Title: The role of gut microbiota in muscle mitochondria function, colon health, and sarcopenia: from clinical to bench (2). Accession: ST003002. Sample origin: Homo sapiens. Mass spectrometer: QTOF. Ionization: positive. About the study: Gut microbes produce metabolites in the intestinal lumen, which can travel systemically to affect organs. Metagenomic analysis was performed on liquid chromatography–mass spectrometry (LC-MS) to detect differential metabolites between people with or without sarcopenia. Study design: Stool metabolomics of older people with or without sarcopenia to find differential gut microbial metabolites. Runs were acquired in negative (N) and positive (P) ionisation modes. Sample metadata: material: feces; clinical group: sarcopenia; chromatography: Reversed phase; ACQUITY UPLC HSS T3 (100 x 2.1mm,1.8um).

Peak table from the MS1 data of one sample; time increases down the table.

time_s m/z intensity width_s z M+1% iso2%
193 302.2 8.3e2 4 - - -
193 169.1 6.4e2 5 - - -
193 516.2 7.1e2 3 - - -
193 340.3 5.4e2 4 - - -
193 488.2 4.0e2 10 - - -
193 177.9 3.9e2 17 - - -
194 451.2 7.6e2 3 - - -
194 180.1 7.4e2 3 - - -
194 209.1 5.9e2 9 - - -
194 70.0 4.0e2 21 - - -
194 362.2 3.5e2 4 - - -
194 195.1 3.4e2 9 - - -
194 125.0 3.2e2 12 - - -
194 611.3 1.7e3 3 1 27 -
194 415.3 1.7e3 2 1 40 -
194 446.3 9.8e2 3 - - -
194 449.2 4.7e2 2 - - -
194 213.1 3.9e2 9 - - -
194 69.0 3.7e2 4 - - -
195 72.9 1.2e3 31 - - -
195 269.2 1.2e3 3 - - -
195 215.2 1.1e3 3 - - -
195 337.2 4.0e2 3 - - -
195 237.2 3.9e2 3 - - -
195 253.1 3.7e2 4 - - -
195 239.1 3.5e2 2 - - -
195 107.1 3.0e2 2 - - -
195 127.0 2.9e2 7 - - -
195 256.1 1.2e3 4 - - -
195 225.1 8.3e2 8 - - -
195 107.1 6.5e2 2 - - -
195 227.1 6.5e2 5 - - -
195 202.1 6.1e2 4 - - -
195 235.1 5.2e2 2 - - -
195 155.1 4.9e2 5 - - -
195 71.0 4.4e2 3 - - -
195 281.1 3.9e2 3 - - -
195 309.1 3.8e2 2 - - -
195 113.1 3.8e2 4 - - -
195 141.1 3.7e2 3 - - -
195 151.1 3.7e2 3 - - -
195 109.1 3.6e2 6 - - -
195 95.1 3.5e2 3 - - -
196 258.2 1.4e3 3 - - -
196 207.1 1.0e3 6 - - -
196 167.1 9.5e2 8 - - -
196 79.0 8.2e2 14 - - -
196 409.1 8.2e2 2 - - -
196 165.1 6.3e2 7 - - -
196 173.0 5.5e2 33 - - -
196 153.1 5.4e2 5 - - -
196 269.1 4.9e2 10 - - -
196 175.0 4.7e2 4 - - -
196 81.1 4.7e2 4 - - -
196 530.2 4.7e2 2 - - -
196 174.1 4.5e2 13 - - -
196 111.0 4.0e2 2 - - -
196 211.1 3.8e2 7 - - -
196 97.1 3.8e2 4 - - -
196 137.1 3.3e2 2 - - -
196 193.1 3.3e2 4 - - -
196 209.1 7.7e2 2 - - -
196 632.3 7.5e2 2 - - -
196 267.1 7.0e2 8 - - -
196 265.1 6.3e2 11 - - -
196 223.1 4.7e2 7 - - -
196 211.1 4.5e2 6 - - -
196 141.0 4.3e2 11 - - -
196 249.1 3.6e2 9 - - -
197 356.1 1.2e3 2 - - -
197 282.2 9.3e2 2 - - -
197 393.1 7.4e2 2 - - -
197 232.0 3.8e2 17 - - -
197 289.9 2.7e2 11 - - -
197 502.3 6.4e2 2 - - -
197 507.2 5.9e2 2 - - -
197 273.0 2.7e2 9 - - -
198 87.1 1.4e3 1 - - -
198 143.0 9.9e2 32 - - -
198 71.0 3.3e2 4 - - -
198 333.1 2.9e2 2 - - -
199 175.0 5.1e2 25 - - -
199 131.9 4.9e2 6 - - -
199 194.0 2.5e2 7 - - -
199 273.1 3.4e2 2 - - -
200 71.0 3.7e2 5 - - -
200 611.3 6.6e2 2 - - -
200 94.0 3.2e2 4 - - -
201 470.2 1.0e3 5 - - -
201 375.2 6.9e2 2 - - -
201 254.1 6.2e2 3 - - -
202 138.1 1.9e3 4 - - -
202 346.2 1.4e3 3 1 36 -
202 110.1 8.2e2 4 - - -
202 446.3 5.3e2 4 - - -
202 323.1 1.6e3 2 - - -
202 209.1 7.2e2 3 - - -
202 588.3 4.1e2 3 - - -
203 602.2 1.9e3 3 1 26 -
203 495.2 5.7e2 2 - - -
